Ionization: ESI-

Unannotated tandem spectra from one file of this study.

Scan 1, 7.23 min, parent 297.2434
++++ [over 70%]	297.244
++ [10 to 30%]	251.238

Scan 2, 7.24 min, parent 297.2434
++++ [over 70%]	297.244
++ [10 to 30%]	251.238

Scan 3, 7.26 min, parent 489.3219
++++ [over 70%]	489.322

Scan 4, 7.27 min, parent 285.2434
++++ [over 70%]	285.244
++ [10 to 30%]	239.238

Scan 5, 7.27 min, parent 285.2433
++++ [over 70%]	285.244
++ [10 to 30%]	239.238

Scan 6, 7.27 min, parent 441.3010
++++ [over 70%]	323.275
+++ [30 to 70%]	441.305
++ [10 to 30%]	69.034

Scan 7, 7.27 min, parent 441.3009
++++ [over 70%]	441.305
+++ [30 to 70%]	323.274
+ [up to 10%]	413.306

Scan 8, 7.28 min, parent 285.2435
++++ [over 70%]	285.244

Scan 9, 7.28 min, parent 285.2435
++++ [over 70%]	285.244
++ [10 to 30%]	239.238

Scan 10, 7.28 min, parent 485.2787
++++ [over 70%]	485.279
++ [10 to 30%]	96.960

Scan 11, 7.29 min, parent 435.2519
++++ [over 70%]	152.996
+++ [30 to 70%]	435.249
++ [10 to 30%]	78.959

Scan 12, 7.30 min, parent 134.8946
++++ [over 70%]	134.894
+ [up to 10%]	99.926

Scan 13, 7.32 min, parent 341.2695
++++ [over 70%]	341.269

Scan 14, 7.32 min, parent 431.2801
++++ [over 70%]	343.301,387.291
+++ [30 to 70%]	97.030,315.269
++ [10 to 30%]	95.050,327.269,369.317

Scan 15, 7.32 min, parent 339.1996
++++ [over 70%]	339.200
+ [up to 10%]	183.012

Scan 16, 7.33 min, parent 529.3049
++++ [over 70%]	529.306
++ [10 to 30%]	96.960
+ [up to 10%]	115.921

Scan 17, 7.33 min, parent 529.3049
++++ [over 70%]	529.305
++ [10 to 30%]	96.960
+ [up to 10%]	485.237

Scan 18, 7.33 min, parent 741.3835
++++ [over 70%]	741.384

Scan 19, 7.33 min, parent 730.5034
++++ [over 70%]	730.503

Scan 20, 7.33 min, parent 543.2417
++++ [over 70%]	443.316
+++ [30 to 70%]	444.320
++ [10 to 30%]	399.327
+ [up to 10%]	400.330,445.323,543.242

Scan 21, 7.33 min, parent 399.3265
++++ [over 70%]	399.327
+ [up to 10%]	397.332

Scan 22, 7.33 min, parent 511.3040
++++ [over 70%]	511.304

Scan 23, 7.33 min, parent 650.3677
++++ [over 70%]	650.368

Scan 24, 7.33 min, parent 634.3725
++++ [over 70%]	634.373

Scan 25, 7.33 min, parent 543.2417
++++ [over 70%]	543.242
+++ [30 to 70%]	116.928
++ [10 to 30%]	99.926,115.921,416.166
+ [up to 10%]	372.176,386.155,415.158,525.231

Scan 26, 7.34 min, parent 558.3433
++++ [over 70%]	443.316
+++ [30 to 70%]	115.921,116.928,444.320,475.306
++ [10 to 30%]	339.254,399.327,431.280,476.310
+ [up to 10%]	99.926,144.923,369.301,400.330,415.285,432.283,445.323,461.327,543.242

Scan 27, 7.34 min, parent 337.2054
++++ [over 70%]	337.206
+ [up to 10%]	96.960

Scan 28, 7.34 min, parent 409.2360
++++ [over 70%]	152.996
+++ [30 to 70%]	409.232
++ [10 to 30%]	78.959

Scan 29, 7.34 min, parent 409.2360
++++ [over 70%]	152.996
+++ [30 to 70%]	409.240
++ [10 to 30%]	78.959,363.327

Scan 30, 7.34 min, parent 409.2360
++++ [over 70%]	152.996
+++ [30 to 70%]	409.234
++ [10 to 30%]	78.959

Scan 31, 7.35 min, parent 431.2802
++++ [over 70%]	431.280

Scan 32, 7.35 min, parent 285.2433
++++ [over 70%]	285.244
++ [10 to 30%]	239.238

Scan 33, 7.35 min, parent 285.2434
++++ [over 70%]	285.244
++ [10 to 30%]	239.238

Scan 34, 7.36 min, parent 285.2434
++++ [over 70%]	285.244
+++ [30 to 70%]	239.238

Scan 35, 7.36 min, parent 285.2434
++++ [over 70%]	285.243

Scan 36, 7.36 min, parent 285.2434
++++ [over 70%]	285.244
+++ [30 to 70%]	239.238

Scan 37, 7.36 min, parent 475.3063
++++ [over 70%]	475.303
++ [10 to 30%]	315.270,431.316
+ [up to 10%]	59.013,97.030,205.160,206.163,369.318,413.307,459.258

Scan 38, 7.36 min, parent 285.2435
++++ [over 70%]	285.244
++ [10 to 30%]	239.238

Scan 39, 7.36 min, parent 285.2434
++++ [over 70%]	285.244
++ [10 to 30%]	239.238

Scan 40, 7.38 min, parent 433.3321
++++ [over 70%]	433.338
+++ [30 to 70%]	78.959,152.996,415.323

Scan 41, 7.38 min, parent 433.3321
++++ [over 70%]	433.338
+++ [30 to 70%]	152.996,415.323
+ [up to 10%]	78.959

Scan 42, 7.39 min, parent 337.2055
++++ [over 70%]	337.205

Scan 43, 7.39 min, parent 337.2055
++++ [over 70%]	337.206
+ [up to 10%]	75.009,96.960,279.234

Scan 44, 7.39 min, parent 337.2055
++++ [over 70%]	337.206
+ [up to 10%]	96.960

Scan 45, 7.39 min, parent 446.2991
++++ [over 70%]	446.302
+++ [30 to 70%]	330.288,402.310
+ [up to 10%]	329.285,374.278

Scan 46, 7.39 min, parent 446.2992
++++ [over 70%]	330.289,446.299
+++ [30 to 70%]	402.310
++ [10 to 30%]	329.285

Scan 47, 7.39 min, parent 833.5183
++++ [over 70%]	475.306
+++ [30 to 70%]	115.921,116.928,369.301,476.309
++ [10 to 30%]	134.895,443.316,833.518
+ [up to 10%]	99.926,117.929,144.923,341.306,343.285,370.304,445.296,477.312,730.503,742.503

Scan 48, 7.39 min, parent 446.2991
++++ [over 70%]	446.300
+++ [30 to 70%]	330.289,402.309
+ [up to 10%]	329.285

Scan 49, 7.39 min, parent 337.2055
++++ [over 70%]	115.921,116.929,134.895
+++ [30 to 70%]	136.892,337.206
++ [10 to 30%]	99.926,112.986,117.929,135.895,144.923
+ [up to 10%]	100.934,113.926,114.934,132.900,285.243,297.243,299.259,313.275

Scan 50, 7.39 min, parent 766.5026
++++ [over 70%]	766.503

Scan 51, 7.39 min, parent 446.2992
++++ [over 70%]	446.299
+++ [30 to 70%]	441.301
++ [10 to 30%]	439.306,442.305

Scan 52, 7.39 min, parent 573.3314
++++ [over 70%]	573.333
++ [10 to 30%]	96.960

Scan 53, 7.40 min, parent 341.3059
++++ [over 70%]	341.306
+ [up to 10%]	341.203

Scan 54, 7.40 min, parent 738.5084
++++ [over 70%]	279.233
+++ [30 to 70%]	738.511

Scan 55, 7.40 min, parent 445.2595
++++ [over 70%]	445.260

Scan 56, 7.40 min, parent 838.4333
++++ [over 70%]	838.431
+++ [30 to 70%]	279.233
++ [10 to 30%]	78.959,196.895,778.389
+ [up to 10%]	99.926,114.949,115.921,141.960,152.996,178.884,179.892,180.900,415.226,459.126,540.183,820.424

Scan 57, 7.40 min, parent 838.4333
++++ [over 70%]	838.432
+++ [30 to 70%]	279.233
++ [10 to 30%]	78.959,196.895
+ [up to 10%]	99.926,114.949,115.921,141.960,152.996,178.884,179.892,459.125,540.182,778.389,820.422

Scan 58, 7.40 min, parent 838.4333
++++ [over 70%]	838.429
+++ [30 to 70%]	279.233
++ [10 to 30%]	78.959,196.895,778.389
+ [up to 10%]	99.926,115.921,141.960,152.996,179.892,820.424

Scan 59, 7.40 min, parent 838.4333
++++ [over 70%]	838.430
+++ [30 to 70%]	279.233
++ [10 to 30%]	78.959,179.892,196.895,778.388
+ [up to 10%]	99.926,141.960,152.996,820.422

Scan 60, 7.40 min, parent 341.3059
++++ [over 70%]	341.307
+ [up to 10%]	295.301
